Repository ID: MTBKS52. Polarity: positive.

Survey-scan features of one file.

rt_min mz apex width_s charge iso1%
11.82 144.991 1.0e1 5 - -
11.82 543.162 5.1e0 2 - -
11.82 124.958 4.1e0 4 - -
11.83 496.354 1.0e2 8 - -
11.83 529.250 9.0e1 5 - -
11.84 579.287 1.1e2 2 1 36
11.84 537.318 1.4e1 3 - -
11.85 101.070 1.1e1 8 - -
11.86 111.518 2.6e1 6 - -
11.86 130.976 2.5e1 7 - -
11.86 503.198 8.1e0 4 - -
11.88 145.958 2.2e1 7 - -
11.88 117.963 1.7e1 9 - -
11.88 261.211 1.5e1 5 - -
11.88 101.509 7.8e0 4 - -
11.89 113.966 6.1e1 36 - -
11.90 522.291 1.2e2 8 - -
11.90 141.966 8.2e1 4 - -
11.90 635.210 3.9e1 8 - -
11.90 561.228 2.4e1 6 - -
11.90 271.063 1.1e1 5 - -
11.91 100.507 4.4e1 3 - -
11.91 169.978 1.7e1 4 - -
11.91 100.011 1.5e1 10 - -
11.91 126.969 1.4e1 5 - -
11.91 158.965 7.0e1 4 - -
11.91 371.288 2.3e1 3 - -
11.92 573.441 2.7e1 3 - -
11.93 184.992 4.8e1 3 - -
11.93 523.296 4.3e1 4 - -
11.94 496.344 1.1e2 4 - -
11.95 533.374 6.1e1 4 - -
11.95 572.447 6.0e1 5 - -
11.95 140.994 2.3e1 3 - -
11.95 110.519 9.1e0 12 - -
11.96 529.407 3.1e1 4 - -
11.97 111.522 4.2e1 5 - -
11.97 503.353 2.4e1 5 - -
11.97 499.413 1.2e1 5 - -
11.97 489.350 1.2e2 5 - -
11.97 523.282 5.0e1 5 - -
11.97 314.240 3.7e1 4 - -
11.98 291.261 1.1e2 3 - -
11.98 196.000 1.2e1 7 - -
11.98 331.285 1.0e1 6 - -
11.99 143.963 4.0e1 6 - -
11.99 620.297 2.4e1 3 - -
11.99 126.975 1.1e1 4 - -
11.99 381.291 7.1e0 5 - -
11.99 110.971 7.1e0 3 - -
12.00 158.969 6.8e1 6 - -
12.00 467.366 5.1e1 10 - -
12.00 143.968 4.6e1 5 - -
12.00 455.228 1.9e1 2 - -
12.00 140.951 1.3e1 3 - -
12.01 424.348 3.9e1 5 - -
12.02 423.338 7.9e1 7 - -
12.02 577.415 3.5e1 4 - -
12.02 416.303 3.1e1 9 - -
12.02 468.368 2.3e1 3 - -
12.02 491.137 8.1e0 3 - -
12.02 483.249 6.1e0 6 - -
12.03 619.289 5.7e1 6 - -
12.03 352.313 5.0e1 8 - -
12.03 338.278 4.1e1 5 - -
12.04 184.990 5.0e1 5 - -
12.04 127.963 5.1e0 3 - -
12.05 139.992 6.6e1 24 - -
12.06 503.351 3.1e1 3 - -
12.07 124.960 1.0e1 4 - -
12.07 555.434 1.0e1 3 - -
12.07 654.289 5.1e0 4 - -
12.08 253.060 1.0e1 6 - -
12.08 447.309 2.1e1 6 - -
12.08 125.969 1.9e1 4 - -
12.09 410.355 9.8e1 11 - -
12.09 327.260 5.7e1 4 - -
12.09 486.404 1.7e1 4 - -
12.10 158.965 7.1e1 4 - -
12.10 459.332 6.6e1 6 - -
12.10 126.978 1.7e1 4 - -
12.10 403.286 1.6e1 4 - -
12.10 331.287 1.2e1 5 - -
12.10 438.356 9.1e0 5 - -
12.11 485.393 6.3e1 5 - -
12.11 184.993 4.7e1 2 - -
12.11 101.509 1.2e1 8 - -
12.12 380.328 8.1e1 6 - -
12.12 441.376 6.3e1 5 - -
12.12 112.519 2.4e1 10 - -
12.13 140.962 2.2e1 8 - -
12.13 524.265 7.1e0 2 - -
12.13 561.356 9.1e0 4 - -
12.13 166.980 8.1e0 6 - -
12.14 393.322 5.0e1 6 - -
12.14 499.397 2.5e1 6 - -
12.14 128.951 2.4e1 5 - -
12.14 275.637 1.8e1 2 - -
12.14 306.306 5.9e0 6 - -
12.15 498.362 1.1e2 3 - -
